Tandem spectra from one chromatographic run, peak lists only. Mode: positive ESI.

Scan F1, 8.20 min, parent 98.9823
       m/z norm. int.
=====================
    59.061         26
    60.044         88
    80.049          9
    80.974        281
    98.984       1000

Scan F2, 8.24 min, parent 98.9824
       m/z norm. int.
=====================
    55.054         11
    60.045         22
    72.079          6
    79.053          6
    80.974        179
    81.059          6
    98.984       1000

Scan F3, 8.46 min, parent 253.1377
       m/z norm. int.
=====================
    57.070        340
    67.055        137
    69.070        125
    84.959        157
    93.071        256
    95.086        149
    98.984       1000
   107.086        134
   121.101        146
   131.001        178
   135.117        228
   141.001        143
   149.133        148
   181.122        197

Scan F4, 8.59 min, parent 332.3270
       m/z norm. int.
=====================
    58.065        182
    80.973         30
    91.055        771
    92.058         57
    98.984       1000
   116.996         69
   140.011         41
   149.023         55
   176.990         31
   240.269        662
   241.272        112
   332.331        699

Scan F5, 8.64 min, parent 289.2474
       m/z norm. int.
=====================
    57.070        251
    69.070        486
    81.070       1000
    88.076        978
    95.086        585
    98.984        284
   106.086        842
   109.101        337
   121.101        447
   123.117        329
   149.132        261
   161.134        326
   175.148        287
   227.201        480

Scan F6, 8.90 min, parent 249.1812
       m/z norm. int.
=====================
    45.033         82
    57.070         56
    98.984         87
   117.070         51
   118.077        120
   123.080         76
   133.065        109
   133.101         55
   150.067        286
   160.125        134
   161.096       1000
   162.100        148
   189.165         60
   207.174        182

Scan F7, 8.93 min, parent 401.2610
       m/z norm. int.
=====================
    69.070          6
    74.096          9
    81.070         13
    83.085          7
    95.085         10
   109.102         10
   131.085          9
   135.116         11
   137.060          6
   149.132          6
   159.117          6
   189.164          9
   296.294          6
   401.266       1000

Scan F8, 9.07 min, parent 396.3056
       m/z norm. int.
=====================
    81.070       1000
    93.070        351
    95.086        346
   105.070        271
   107.086        395
   109.101        457
   119.086        300
   121.101        401
   135.117        652
   137.096        354
   147.117        337
   149.132        422
   159.117        370
   175.148        278

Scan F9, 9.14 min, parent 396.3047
       m/z norm. int.
=====================
    69.070        170
    81.070       1000
    93.070        224
    95.086        325
   107.085        212
   121.101        247
   133.101        162
   135.117        247
   147.117        161
   149.132        187
   161.132        170
   177.164        308
   201.164        264
   213.163        157

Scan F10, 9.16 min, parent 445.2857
       m/z norm. int.
=====================
    56.050         28
    57.033         24
    71.085         54
    81.070         41
    86.097         24
    98.984         24
   123.117         29
   189.129         23
   196.094         21
   199.146         27
   293.172         29
   427.281         29
   443.335         29
   445.292       1000

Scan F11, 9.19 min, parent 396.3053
       m/z norm. int.
=====================
    69.070        268
    81.070       1000
    93.070        203
    95.085        203
   107.086        215
   109.101        187
   119.085        149
   121.101        205
   133.100        154
   135.116        189
   149.132        174
   177.164        241
   187.148        147
   201.164        263

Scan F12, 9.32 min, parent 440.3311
       m/z norm. int.
=====================
    81.070        903
    95.086        579
   107.085        545
   121.101        490
   123.117        418
   135.116        493
   147.117        530
   149.133        405
   161.132        646
   201.163        417
   215.179        507
   271.242        553
   401.266       1000
   402.268        525

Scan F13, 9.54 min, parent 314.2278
       m/z norm. int.
=====================
    57.070        143
    70.065         87
    71.085         95
    81.070         60
    85.101         37
    91.054        311
    95.085         47
   114.055        598
   115.058         36
   132.065       1000
   133.069         82
   149.023         99
   255.175         76
   273.185         81

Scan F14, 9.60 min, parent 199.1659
       m/z norm. int.
=====================
    55.054        245
    57.070         31
    67.055         31
    69.070       1000
    70.074         57
    71.049         36
    83.086         58
   102.091         51
   111.117        145
   116.976         33
   125.003         49
   131.085         34
   158.154        247

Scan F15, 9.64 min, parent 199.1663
       m/z norm. int.
=====================
    55.054        178
    57.069         33
    69.070       1000
    70.073         46
    83.085         46
   111.117        131
   158.154        261
   159.158         35

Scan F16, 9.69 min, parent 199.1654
       m/z norm. int.
=====================
    55.054        192
    57.069         84
    69.070       1000
    70.074         66
    83.086         60
   102.092         88
   111.117         75
   116.975         84
   125.003        147
   128.951         58
   146.961         58
   158.154        622
   159.118         68
   159.157         55

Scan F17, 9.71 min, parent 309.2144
       m/z norm. int.
=====================
    67.054         34
    71.085         62
    72.044         47
    98.984       1000
   105.070        107
   116.995        112
   140.010         57
   161.096         31
   205.101         36

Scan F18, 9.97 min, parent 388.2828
       m/z norm. int.
=====================
    57.070        609
    69.070        286
    71.085        200
    81.070        244
    83.010        268
    83.086        327
    85.101        468
   104.967        499
   122.979       1000
   132.101        230
   149.023        317
   214.081        191
   370.273        564
   371.276        265

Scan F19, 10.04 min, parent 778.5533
       m/z norm. int.
=====================
   184.074        985
   185.076         47
   387.287         68
   778.562       1000

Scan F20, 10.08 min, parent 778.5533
       m/z norm. int.
=====================
   184.073       1000
   185.077         55
   387.286         61
   778.562        968

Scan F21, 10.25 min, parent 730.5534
       m/z norm. int.
=====================
   184.073         30
   428.339          9
   446.348         10
   502.353          9
   575.504          7
   730.562       1000

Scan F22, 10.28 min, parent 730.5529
       m/z norm. int.
=====================
   184.073         53
   428.339         10
   446.346         16
   502.353          9
   520.364          5
   575.503         13
   625.479          7
   730.562       1000

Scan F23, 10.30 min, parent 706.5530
       m/z norm. int.
=====================
   184.073         78
   185.077          6
   428.337          7
   446.347         13
   478.353         10
   496.363          7
   549.487         10
   704.546         27
   706.562       1000

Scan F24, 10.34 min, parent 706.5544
       m/z norm. int.
=====================
    58.065          7
   184.073        119
   185.076          6
   428.337          7
   446.349         12
   478.351          8
   496.364          6
   549.487         13
   550.490          7
   563.512          6
   704.547         38
   706.562       1000

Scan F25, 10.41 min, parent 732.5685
       m/z norm. int.
=====================
   184.073         69
   185.077          6
   428.337          8
   446.348         10
   504.368          6
   522.378          6
   575.505          7
   730.563         75
   732.577       1000

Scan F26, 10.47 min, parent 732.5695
       m/z norm. int.
=====================
   184.073        217
   185.077         11
   406.329         15
   428.337         11
   446.348         12
   504.367          9
   575.503         11
   730.562         97
   732.577       1000

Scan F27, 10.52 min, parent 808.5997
       m/z norm. int.
=====================
    86.096          6
   184.074        146
   185.077         20
   285.242         21
   313.273          9
   335.257         23
   338.342          6
   406.330          8
   504.367         26
   505.370          7
   522.377         18
   545.455          6
   806.591         69
   808.608       1000

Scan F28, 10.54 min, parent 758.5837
       m/z norm. int.
=====================
   184.073        132
   185.076         14
   311.257         11
   456.366          8
   474.379          9
   502.352          6
   571.471        130
   572.476         45
   573.479          5
   756.578         32
   758.592       1000

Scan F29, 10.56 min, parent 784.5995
       m/z norm. int.
=====================
   184.073        465
   185.076         56
   186.077         14
   782.592         78
   784.608       1000

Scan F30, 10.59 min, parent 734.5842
       m/z norm. int.
=====================
   184.073         95
   185.077         11
   305.211          7
   307.227          8
   446.347          6
   474.379          9
   731.565          9
   732.577        178
   734.592       1000

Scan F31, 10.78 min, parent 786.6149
       m/z norm. int.
=====================
    91.055         18
   133.101         28
   184.073        157
   185.076         31
   201.164         20
   267.210         24
   285.221         23
   285.242         45
   305.211        210
   306.214         44
   335.258         28
   359.258         59
   784.607         56
   786.624       1000

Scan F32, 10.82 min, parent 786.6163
       m/z norm. int.
=====================
    81.070         80
    91.054        112
   133.101        107
   184.073        254
   201.164        112
   267.210        120
   285.222        125
   285.242         77
   305.211       1000
   306.214        233
   359.258        308
   360.261         82
   784.608         72
   786.624        867

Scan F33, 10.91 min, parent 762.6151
       m/z norm. int.
=====================
   184.073        290
   195.003         35
   213.164         49
   231.174         73
   261.220         27
   305.211        130
   335.258        560
   336.262        125
   427.356         58
   571.473        167
   572.476         75
   759.598         37
   760.609        467
   762.625       1000

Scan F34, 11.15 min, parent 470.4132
       m/z norm. int.
=====================
    88.076         90
   106.086         47
   227.201         93
   270.243       1000
   271.246        184
   288.253        124

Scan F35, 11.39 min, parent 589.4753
       m/z norm. int.
=====================
    69.070        345
    81.070        560
    95.085        544
   133.086        323
   135.116        371
   175.149        365
   250.252        405
   259.206        589
   261.221        465
   311.258       1000
   313.274        574
   332.226        503
   335.259        390
   587.229        856

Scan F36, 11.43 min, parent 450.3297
       m/z norm. int.
=====================
    57.070         98
    71.049         94
    72.044        161
    81.070         94
    83.086         93
    95.086        297
   119.085        269
   145.101       1000
   146.104        155
   157.101        192
   159.117        549
   197.132         97
   201.164        694
   215.143        138

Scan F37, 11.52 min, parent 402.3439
       m/z norm. int.
=====================
    57.070         73
    69.070         61
    71.085         49
    83.086         57
    97.101         62
   136.052        127
   137.060       1000
   138.067        235
   150.067         78
   163.075        121
   177.091        533
   178.095         70
   191.107         91
   402.349        297

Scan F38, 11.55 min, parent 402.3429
       m/z norm. int.
=====================
    57.070         83
    69.070         92
    83.085         86
    97.101         52
   136.052        137
   137.060       1000
   138.066        215
   150.067         84
   163.075        126
   177.091        529
   178.094         76
   191.106         80
   201.163        125
   402.349        340

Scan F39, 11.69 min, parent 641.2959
       m/z norm. int.
=====================
    57.070        569
    67.055        210
    71.086        431
    81.070        234
    83.085        318
    85.101        309
    95.085        680
   109.102        584
   111.117        278
   123.116        229
   201.164        330
   267.269       1000
   339.290        309
   340.004        963

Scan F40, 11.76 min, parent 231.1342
       m/z norm. int.
=====================
    57.070         66
    91.054        232
    92.056         41
   117.070        112
   131.085       1000
   132.089        135
   145.101        239
   146.104         46
   157.065        100
   161.060         46
   171.080         49
   175.075        597
   176.077         99
   189.090         46

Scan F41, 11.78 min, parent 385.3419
       m/z norm. int.
=====================
    57.070        523
    69.069        411
    71.085        449
    81.070        613
    83.086       1000
    97.064        492
    97.101        534
   109.100        326
   114.091        486
   135.117        488
   149.132        484
   303.305        423
   321.316        484
   338.341        856

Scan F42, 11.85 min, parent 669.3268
       m/z norm. int.
=====================
    57.070        250
    71.085        498
    81.070        483
    83.086        351
    85.101        427
    95.086        489
    97.102        421
   109.101        435
   111.117        252
   125.132        240
   137.133        315
   277.290        277
   295.300        625
   340.005       1000

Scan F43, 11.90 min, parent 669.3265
       m/z norm. int.
=====================
    57.069        516
    71.085        227
    81.070        718
    83.085        227
    85.101        262
    95.086        363
    97.101        303
   109.101        411
   123.116        412
   141.055        336
   295.300        230
   296.299        194
   340.003       1000
   369.265        211

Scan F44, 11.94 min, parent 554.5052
       m/z norm. int.
=====================
    88.076         59
   106.086         53
   270.242       1000
   271.246        168
   288.253        100
   311.294         31
   354.336        101
   372.347         86

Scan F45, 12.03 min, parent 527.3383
       m/z norm. int.
=====================
    57.070         39
    71.086         44
    81.069         51
    83.086         45
    85.101         74
    89.060         67
    95.086         31
   121.100         38
   133.092         50
   147.116         29
   270.241         57
   288.195         37
   486.470         33
   527.345       1000

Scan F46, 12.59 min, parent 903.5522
       m/z norm. int.
=====================
   503.245         59
   537.250        178
   538.258        181
   539.260         76
   565.245        183
   566.248         82
   581.277         78
   607.255        140
   624.258        105
   625.266       1000
   626.269        388
   627.272         72
   885.553         80
   903.564        264

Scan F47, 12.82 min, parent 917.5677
       m/z norm. int.
=====================
   551.265        121
   552.272         98
   579.261        314
   580.264        152
   607.254        194
   621.271        216
   622.273         85
   638.274        122
   639.281       1000
   640.284        473
   641.286        105
   885.553        161
   886.555        105
   917.578        369

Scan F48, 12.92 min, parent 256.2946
       m/z norm. int.
=====================
    45.034         97
    57.070        977
    58.073         35
    71.086        909
    72.089         77
    87.045         42
    89.060        107
   144.175       1000
   145.178        133

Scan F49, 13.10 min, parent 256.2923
       m/z norm. int.
=====================
    45.034         42
    57.070        689
    71.085        808
    72.088         43
    81.070         31
    87.045         56
    89.059        123
   142.159         61
   144.175       1000
   145.178        124

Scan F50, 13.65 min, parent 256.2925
       m/z norm. int.
=====================
    45.034         63
    57.070        545
    58.073         58
    71.085        517
    89.059         67
   144.175       1000
   145.179         90

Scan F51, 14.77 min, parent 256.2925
       m/z norm. int.
=====================
    57.070        645
    71.085        665
    72.089         51
    87.044         70
   133.084         39
   144.175       1000
   145.179        134

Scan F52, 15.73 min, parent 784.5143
       m/z norm. int.
=====================
   184.073       1000
   185.077         57
   211.206        111
   239.237        109
   285.243        908
   286.246        150
   313.274        922
   314.277        202
   465.251         48
   511.257         73
   523.472        435
   524.476        154
   539.289         92
   563.465         34

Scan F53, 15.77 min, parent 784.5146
       m/z norm. int.
=====================
   184.073        581
   185.077         36
   211.206        109
   239.237        111
   285.242        973
   286.246        182
   313.274       1000
   314.277        213
   465.251         51
   511.257         85
   523.472        517
   524.476        182
   539.288         98
   563.464         68

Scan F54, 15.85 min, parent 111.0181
       m/z norm. int.
=====================
    55.055         61
    56.965         96
    68.994        125
    87.004        713
    95.005         90
    96.010       1000
    97.011        127
    97.028         68
    98.013        151
    99.948         72
   100.011        220
   103.017         94
   106.015        335
   107.012         78

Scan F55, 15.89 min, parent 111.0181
       m/z norm. int.
=====================
    68.993         61
    77.999        202
    82.996         68
    87.004        911
    90.948         71
    94.012         99
    96.009       1000
    97.010        121
    97.030         65
    98.013         72
    99.012        121
   100.011         91
   105.014        228
   111.021         70

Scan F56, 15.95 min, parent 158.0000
       m/z norm. int.
=====================
    56.965        888
    57.070        287
    58.065        463
    78.997        284
    97.007        946
   106.991        422
   110.958        303
   115.964        636
   116.976        384
   117.960        339
   125.002       1000
   131.974        377
   133.975        785
   148.017        323

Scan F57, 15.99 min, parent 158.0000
       m/z norm. int.
=====================
    56.965        448
    58.065        336
    74.937        248
    78.997        220
    97.008       1000
   106.992        646
   113.963        163
   115.964        468
   116.976        379
   120.024        255
   125.002        923
   131.974        178
   133.974        457
   148.018        360

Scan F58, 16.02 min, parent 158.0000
       m/z norm. int.
=====================
    56.965        419
    58.065        242
    74.938        119
    97.008       1000
   106.992        546
   110.958        138
   115.964        237
   116.976        578
   120.024        136
   125.002        856
   131.974        182
   133.974        234
   135.971        139
   148.018        260

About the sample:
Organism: Taonia atomaria
Acquired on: LCMS q-TOF
Study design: Surface metabolome of the brown alga Taonia atomaria was compared between basal, median and apical thallus parts sampled at two sites. Surface extracts were made by a 5 s methanol dip and analysed by LC-QToF MS in positive mode.
This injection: material: thallus surface; extract: methanol surface dip (5 s)
Title: Taonia atomaria intrathallE project LCMS pos
